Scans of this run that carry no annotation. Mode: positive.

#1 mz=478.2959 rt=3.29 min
VS above 60% of base peak: 380.328
S 25-60%: 398.343, 381.330, 133.063
M 5-25%: 382.349, 337.265, 235.128, 184.070, 163.040, 153.023

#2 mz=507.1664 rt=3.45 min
VS above 60% of base peak: 225.042, 207.032, 189.021, 133.064
S 25-60%: 375.111, 339.087, 243.055
M 5-25%: 357.100, 282.069, 226.045

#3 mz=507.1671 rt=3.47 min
VS above 60% of base peak: 266.171
M 5-25%: 282.070, 267.174, 265.139, 243.053, 225.042, 207.031, 189.020, 133.063, 105.070

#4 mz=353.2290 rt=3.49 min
VS above 60% of base peak: 353.228
M 5-25%: 351.205, 335.213, 293.168, 243.146, 221.116, 199.063, 181.079, 163.078, 128.064

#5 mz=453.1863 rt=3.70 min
VS above 60% of base peak: 453.187
M 5-25%: 451.269, 229.071, 201.045, 199.046, 154.944, 136.072, 133.108, 129.100, 121.058

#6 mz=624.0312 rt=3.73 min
VS above 60% of base peak: 622.028
M 5-25%: 540.004, 477.988
W below 5%: 558.014

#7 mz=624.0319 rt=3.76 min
VS above 60% of base peak: 622.028
M 5-25%: 540.004
W below 5%: 558.015, 477.989

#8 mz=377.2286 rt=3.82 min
VS above 60% of base peak: 377.228
M 5-25%: 349.133, 313.203, 311.953, 265.186, 179.092, 150.128, 111.047, 110.074, 105.074

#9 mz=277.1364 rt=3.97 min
VS above 60% of base peak: 277.135
M 5-25%: 201.040, 186.089, 173.047, 171.034, 121.026, 110.103, 109.102, 107.079, 98.969

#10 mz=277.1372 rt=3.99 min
VS above 60% of base peak: 277.135
M 5-25%: 267.123, 236.163, 207.033, 189.022, 177.026, 161.996, 149.021, 146.040, 142.080

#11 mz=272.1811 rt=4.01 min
VS above 60% of base peak: 195.134
S 25-60%: 196.138, 167.139, 151.144, 149.130, 139.073, 137.094
M 5-25%: 255.156, 191.139, 123.078

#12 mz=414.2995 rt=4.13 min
VS above 60% of base peak: 373.185, 317.123
S 25-60%: 274.118, 257.091
M 5-25%: 374.188, 330.179, 318.128, 275.119, 256.105, 218.054

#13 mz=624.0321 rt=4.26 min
VS above 60% of base peak: 622.029
M 5-25%: 540.004, 477.988
W below 5%: 558.015

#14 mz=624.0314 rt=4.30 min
VS above 60% of base peak: 622.028
M 5-25%: 540.005, 477.987
W below 5%: 558.014

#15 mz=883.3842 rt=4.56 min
VS above 60% of base peak: 453.186
S 25-60%: 454.189
M 5-25%: 685.788, 634.691, 517.341, 453.716, 453.282, 283.011, 249.105, 163.108

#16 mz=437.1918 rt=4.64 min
VS above 60% of base peak: 437.192
M 5-25%: 303.116
W below 5%: 291.178, 269.072, 267.188, 207.027, 143.031, 133.060, 119.096, 113.040

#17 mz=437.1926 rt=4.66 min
VS above 60% of base peak: 437.192
W below 5%: 303.117, 283.159, 269.073, 169.051, 166.036, 158.994, 135.080, 134.074, 112.015

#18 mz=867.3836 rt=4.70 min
VS above 60% of base peak: 453.184, 437.190
S 25-60%: 438.196
M 5-25%: 605.544, 454.188, 439.203, 438.260, 437.286, 257.820, 184.067

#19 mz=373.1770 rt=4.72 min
VS above 60% of base peak: 175.015
S 25-60%: 317.115, 261.050, 251.116
M 5-25%: 288.982, 261.160, 243.038, 215.092, 213.028, 197.086

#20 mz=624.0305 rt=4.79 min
VS above 60% of base peak: 622.029
M 5-25%: 540.005, 477.987

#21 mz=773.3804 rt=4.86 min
VS above 60% of base peak: 387.194, 331.131
M 5-25%: 388.198, 332.134, 275.068, 175.014
W below 5%: 231.078

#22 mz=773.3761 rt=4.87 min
VS above 60% of base peak: 387.192, 331.130
M 5-25%: 437.192, 391.245, 388.195, 387.250, 332.133, 231.076, 184.074, 175.014

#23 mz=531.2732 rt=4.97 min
VS above 60% of base peak: 119.085
M 5-25%: 263.127, 135.080, 133.064, 120.088
W below 5%: 118.085, 107.085

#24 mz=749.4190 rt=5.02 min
VS above 60% of base peak: 437.193
S 25-60%: 438.196
M 5-25%: 439.200, 335.219

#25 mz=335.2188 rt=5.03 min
VS above 60% of base peak: 335.217
M 5-25%: 318.206, 313.215, 294.243, 231.135, 217.120, 163.017, 133.063, 132.092, 121.066

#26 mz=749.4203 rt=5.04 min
VS above 60% of base peak: 437.192
S 25-60%: 438.195
M 5-25%: 439.198, 335.218
W below 5%: 184.072

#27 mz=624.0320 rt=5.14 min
VS above 60% of base peak: 622.029
M 5-25%: 540.005
W below 5%: 558.015, 477.988

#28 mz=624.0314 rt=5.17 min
VS above 60% of base peak: 622.028
M 5-25%: 540.004
W below 5%: 558.015, 477.988

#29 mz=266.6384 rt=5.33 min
VS above 60% of base peak: 184.073, 162.945, 136.929
S 25-60%: 180.956, 154.940, 135.924, 125.005, 118.920, 112.991, 104.106

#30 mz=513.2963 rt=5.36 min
VS above 60% of base peak: 457.229
S 25-60%: 311.254, 184.074, 146.982, 104.105
M 5-25%: 458.232, 237.109, 179.004, 140.067, 119.083

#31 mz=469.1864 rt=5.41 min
VS above 60% of base peak: 469.188
M 5-25%: 356.297, 333.033, 293.174, 265.074, 229.031, 221.112, 202.105, 184.074, 133.104

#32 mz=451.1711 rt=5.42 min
VS above 60% of base peak: 451.171
M 5-25%: 317.054, 313.276, 311.257, 282.281, 187.006, 184.072, 155.008, 140.065, 133.064

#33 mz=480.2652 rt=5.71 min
VS above 60% of base peak: 337.268
S 25-60%: 339.282, 338.267
M 5-25%: 308.286, 307.278, 306.274, 184.071, 155.006, 98.980, 95.082

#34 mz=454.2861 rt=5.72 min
VS above 60% of base peak: 313.268
M 5-25%: 314.271, 311.251, 282.274, 257.243, 109.098
W below 5%: 95.082

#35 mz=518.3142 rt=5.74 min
VS above 60% of base peak: 184.071
S 25-60%: 459.240, 313.268, 146.979
M 5-25%: 518.312, 460.244, 314.271, 185.073, 124.998, 104.104

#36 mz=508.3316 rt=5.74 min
VS above 60% of base peak: 184.071
M 5-25%: 508.330, 337.268, 185.073, 124.997, 104.105
W below 5%: 490.323, 325.268

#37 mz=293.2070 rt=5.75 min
VS above 60% of base peak: 293.205
S 25-60%: 249.180
M 5-25%: 250.186, 184.071, 162.945, 136.948, 133.097, 121.063, 107.083, 105.069

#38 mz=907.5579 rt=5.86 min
VS above 60% of base peak: 454.283, 313.267
M 5-25%: 455.285, 437.274, 436.271, 393.229, 314.269, 282.272, 216.057

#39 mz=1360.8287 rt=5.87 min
VS above 60% of base peak: 454.282
M 5-25%: 455.284, 436.271, 314.269, 313.266
W below 5%: 456.287

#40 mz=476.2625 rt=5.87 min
VS above 60% of base peak: 433.221
S 25-60%: 434.225, 313.265
M 5-25%: 476.262, 415.211, 314.268, 290.926, 194.998, 136.927, 120.963

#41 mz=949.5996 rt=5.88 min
VS above 60% of base peak: 496.329
S 25-60%: 497.331
M 5-25%: 184.069, 104.104
W below 5%: 498.332, 478.317

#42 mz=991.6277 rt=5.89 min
VS above 60% of base peak: 497.321, 496.320
S 25-60%: 991.626, 184.065, 104.102
M 5-25%: 498.321, 497.050, 478.306
W below 5%: 599.409, 479.309

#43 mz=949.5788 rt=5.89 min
VS above 60% of base peak: 496.317
S 25-60%: 497.319
M 5-25%: 184.065, 104.101
W below 5%: 478.305

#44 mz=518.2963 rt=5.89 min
VS above 60% of base peak: 459.226
M 5-25%: 518.296, 460.229, 313.258, 146.974, 104.101
W below 5%: 314.261

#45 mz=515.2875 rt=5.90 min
VS above 60% of base peak: 459.226
S 25-60%: 104.101
M 5-25%: 478.306, 460.227, 313.259, 146.974
W below 5%: 184.064

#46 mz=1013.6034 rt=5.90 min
VS above 60% of base peak: 518.296
S 25-60%: 519.298, 459.226, 104.101
M 5-25%: 1013.603, 763.440, 520.306, 515.287, 496.315, 460.229

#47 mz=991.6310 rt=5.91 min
VS above 60% of base peak: 497.323, 496.322, 184.066
S 25-60%: 991.628, 478.308, 104.103
M 5-25%: 510.331, 498.323, 497.056, 479.311

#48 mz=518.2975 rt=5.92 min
VS above 60% of base peak: 459.227
S 25-60%: 460.230, 104.101
M 5-25%: 518.297, 314.263, 313.259, 184.063, 146.975

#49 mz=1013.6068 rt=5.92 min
VS above 60% of base peak: 518.298
S 25-60%: 519.301, 459.227, 104.102
M 5-25%: 1013.607, 515.290, 510.333, 496.316, 460.230
W below 5%: 520.305

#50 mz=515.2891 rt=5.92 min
VS above 60% of base peak: 459.227
S 25-60%: 104.102
M 5-25%: 478.307, 460.230, 313.259, 146.975
W below 5%: 184.065, 162.939

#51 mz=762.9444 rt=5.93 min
VS above 60% of base peak: 184.064, 104.102
S 25-60%: 515.289
M 5-25%: 762.942, 518.298, 515.789, 485.754, 478.308, 459.224, 313.259

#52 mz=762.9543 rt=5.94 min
VS above 60% of base peak: 184.067, 104.103
M 5-25%: 518.303, 515.797, 515.296, 496.324, 485.758, 478.312, 459.232, 185.070

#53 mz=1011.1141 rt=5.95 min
VS above 60% of base peak: 518.305, 104.103
S 25-60%: 459.234
M 5-25%: 763.460, 762.956, 519.306, 515.297, 510.339, 496.323, 460.237

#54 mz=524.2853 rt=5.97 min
VS above 60% of base peak: 339.281
M 5-25%: 352.276, 340.284, 265.246, 184.069, 173.015, 155.006, 98.981
W below 5%: 341.287

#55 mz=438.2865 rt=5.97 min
VS above 60% of base peak: 266.276
M 5-25%: 438.290, 420.272, 364.251, 284.287, 267.279, 155.004
W below 5%: 285.292, 184.118

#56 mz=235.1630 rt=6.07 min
VS above 60% of base peak: 235.162, 179.101
M 5-25%: 219.130, 180.105, 123.039
W below 5%: 163.070, 149.091

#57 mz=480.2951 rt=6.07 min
VS above 60% of base peak: 339.280
M 5-25%: 340.283, 308.285, 184.068, 124.996, 104.104
W below 5%: 309.289, 265.243

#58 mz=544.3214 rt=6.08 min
VS above 60% of base peak: 184.068
M 5-25%: 485.249, 339.278, 185.072, 146.979, 124.997, 104.103
W below 5%: 528.328, 363.279, 166.057

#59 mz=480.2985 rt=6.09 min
VS above 60% of base peak: 339.281
M 5-25%: 340.284, 308.287, 184.068, 155.006, 104.103
W below 5%: 309.289

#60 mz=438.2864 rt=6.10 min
VS above 60% of base peak: 266.277
S 25-60%: 284.287
M 5-25%: 438.287, 420.276, 364.251, 267.280, 155.006
W below 5%: 285.290

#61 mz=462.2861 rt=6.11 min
VS above 60% of base peak: 417.224
S 25-60%: 418.226, 176.986
M 5-25%: 419.239, 417.296, 399.219, 290.276, 263.233, 235.160, 194.994

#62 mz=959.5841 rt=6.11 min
VS above 60% of base peak: 480.297, 339.281
M 5-25%: 481.299, 463.288, 462.285, 419.244, 340.283
W below 5%: 308.287, 216.056

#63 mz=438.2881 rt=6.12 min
VS above 60% of base peak: 266.278
M 5-25%: 438.286, 364.251, 284.287, 267.281, 155.006
W below 5%: 420.276, 285.290

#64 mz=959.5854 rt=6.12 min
VS above 60% of base peak: 480.298, 339.281
S 25-60%: 481.299
M 5-25%: 463.289, 462.286, 419.244, 340.284, 308.287
W below 5%: 482.301, 216.057

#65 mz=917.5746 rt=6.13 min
VS above 60% of base peak: 480.296, 438.286, 339.280
M 5-25%: 481.299, 462.285, 439.289, 420.275, 340.283, 284.286, 266.277

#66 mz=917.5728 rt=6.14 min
VS above 60% of base peak: 480.295, 339.280
S 25-60%: 438.285
M 5-25%: 481.298, 462.284, 439.288, 419.243, 340.283, 284.287, 266.277

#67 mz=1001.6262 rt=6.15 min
VS above 60% of base peak: 522.341
M 5-25%: 523.343, 184.068, 104.103
W below 5%: 524.346

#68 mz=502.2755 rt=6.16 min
VS above 60% of base peak: 459.234
S 25-60%: 460.237, 339.279
M 5-25%: 502.275, 475.198, 457.187, 441.224, 379.269, 340.284, 194.996

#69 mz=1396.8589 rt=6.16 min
VS above 60% of base peak: 480.294
S 25-60%: 481.297, 339.279
M 5-25%: 462.283, 439.288, 438.284, 340.282
W below 5%: 463.286

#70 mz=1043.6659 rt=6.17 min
VS above 60% of base peak: 522.339
S 25-60%: 523.340, 184.067
M 5-25%: 1043.666, 524.341, 504.326, 104.103

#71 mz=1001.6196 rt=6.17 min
VS above 60% of base peak: 522.338
S 25-60%: 523.339
M 5-25%: 184.067, 104.103
W below 5%: 524.342, 504.325

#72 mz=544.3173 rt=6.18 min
VS above 60% of base peak: 485.246
S 25-60%: 104.103
M 5-25%: 544.317, 486.249, 339.276, 146.976
W below 5%: 487.249

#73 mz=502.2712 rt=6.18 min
VS above 60% of base peak: 459.230, 339.273
S 25-60%: 443.235, 441.220
M 5-25%: 460.236, 444.237, 379.269, 192.948, 145.992, 120.959

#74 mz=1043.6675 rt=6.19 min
VS above 60% of base peak: 523.340, 522.339
S 25-60%: 1043.665, 184.067, 104.103
M 5-25%: 524.341, 504.325
W below 5%: 523.088, 505.328

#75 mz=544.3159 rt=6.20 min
VS above 60% of base peak: 485.245
S 25-60%: 104.103
M 5-25%: 544.316, 486.248, 339.276, 146.976

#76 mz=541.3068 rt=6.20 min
VS above 60% of base peak: 485.245
S 25-60%: 104.102
M 5-25%: 504.324, 486.247, 339.276, 146.976
W below 5%: 475.193, 184.066

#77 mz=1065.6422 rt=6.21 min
VS above 60% of base peak: 544.316
S 25-60%: 545.317, 485.244, 104.102
M 5-25%: 1065.640, 546.321, 541.308, 536.347, 522.333, 486.247

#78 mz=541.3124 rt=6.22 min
VS above 60% of base peak: 485.249
S 25-60%: 104.103
M 5-25%: 504.327, 486.251, 339.279, 146.977
W below 5%: 475.200, 184.068

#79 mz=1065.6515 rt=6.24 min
VS above 60% of base peak: 544.320
S 25-60%: 545.322, 522.339, 485.248, 104.104
M 5-25%: 546.336, 536.352, 486.252, 184.068, 105.107

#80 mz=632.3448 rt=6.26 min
VS above 60% of base peak: 573.272, 449.281, 184.070
S 25-60%: 632.344, 574.274, 450.287
M 5-25%: 451.285, 441.226, 184.107, 146.980

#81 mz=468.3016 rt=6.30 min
VS above 60% of base peak: 327.284
M 5-25%: 328.287, 296.289, 155.007

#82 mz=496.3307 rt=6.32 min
VS above 60% of base peak: 184.070
M 5-25%: 496.329, 478.319, 313.268, 185.074, 124.996, 104.104
W below 5%: 258.103

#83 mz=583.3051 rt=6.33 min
VS above 60% of base peak: 184.068, 155.005
S 25-60%: 341.292
M 5-25%: 421.255, 342.298, 317.051, 185.070, 156.009, 124.994, 98.981

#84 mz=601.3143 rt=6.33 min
VS above 60% of base peak: 341.294
M 5-25%: 342.297, 155.005
W below 5%: 335.063, 267.259

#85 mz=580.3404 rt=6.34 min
VS above 60% of base peak: 184.067
S 25-60%: 341.294, 155.005
M 5-25%: 580.341, 267.258, 185.070, 124.995, 98.980
W below 5%: 477.212, 317.053

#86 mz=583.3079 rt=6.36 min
VS above 60% of base peak: 184.068, 155.006
S 25-60%: 341.294
M 5-25%: 342.297, 317.055, 267.260, 156.010, 98.981
W below 5%: 268.265, 109.097

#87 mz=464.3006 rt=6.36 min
VS above 60% of base peak: 292.291
S 25-60%: 310.302
M 5-25%: 464.299, 446.290, 390.266, 311.304, 293.295, 155.006

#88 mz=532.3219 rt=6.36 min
VS above 60% of base peak: 473.250
S 25-60%: 474.251, 471.271, 146.978, 104.103
M 5-25%: 532.323, 472.274, 389.294, 339.278, 327.280

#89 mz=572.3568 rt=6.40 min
VS above 60% of base peak: 184.069
M 5-25%: 572.356, 185.072, 104.104
W below 5%: 554.346

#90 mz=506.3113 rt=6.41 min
VS above 60% of base peak: 365.295, 184.068
S 25-60%: 366.297, 334.300, 104.104
M 5-25%: 335.304, 291.262, 155.007, 149.127, 124.996

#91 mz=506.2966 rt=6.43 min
VS above 60% of base peak: 365.283
S 25-60%: 366.287, 334.293, 184.063, 104.100
M 5-25%: 367.288, 339.272, 335.293, 124.993, 109.095

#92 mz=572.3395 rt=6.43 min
VS above 60% of base peak: 184.063
M 5-25%: 572.337, 185.065, 124.992, 104.100

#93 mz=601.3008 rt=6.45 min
VS above 60% of base peak: 341.286
M 5-25%: 342.288, 184.063, 155.002, 98.978

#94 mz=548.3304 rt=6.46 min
VS above 60% of base peak: 184.060
M 5-25%: 548.330, 185.062, 124.990, 104.098
W below 5%: 530.320

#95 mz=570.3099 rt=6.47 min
VS above 60% of base peak: 511.239
S 25-60%: 512.242
M 5-25%: 570.309, 366.276, 365.280, 184.059, 146.970, 104.098
W below 5%: 554.323, 105.102

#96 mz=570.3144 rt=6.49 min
VS above 60% of base peak: 511.244
S 25-60%: 570.313, 512.248, 184.059, 146.971, 104.100
M 5-25%: 365.281, 317.185, 161.119, 105.103

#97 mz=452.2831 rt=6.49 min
VS above 60% of base peak: 280.281
S 25-60%: 298.290
M 5-25%: 452.283, 434.276, 378.251, 313.252, 281.286, 184.060, 154.998
W below 5%: 299.292

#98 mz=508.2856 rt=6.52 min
VS above 60% of base peak: 367.271
M 5-25%: 368.274, 308.283, 265.244, 184.066, 104.101
W below 5%: 369.278, 135.113, 121.096

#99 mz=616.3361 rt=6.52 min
VS above 60% of base peak: 433.277
S 25-60%: 557.265, 184.064
M 5-25%: 558.276, 434.283, 411.293, 318.197, 317.201, 161.088, 146.976

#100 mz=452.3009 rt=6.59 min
VS above 60% of base peak: 280.292
S 25-60%: 298.301
M 5-25%: 452.300, 434.291, 378.267, 299.304, 281.295, 155.005

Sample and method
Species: Homo sapiens
Instrument: maXis
Preparation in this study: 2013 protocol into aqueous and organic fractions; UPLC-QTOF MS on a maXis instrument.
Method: organic extract, maXis
Material: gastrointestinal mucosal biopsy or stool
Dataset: Human dataset
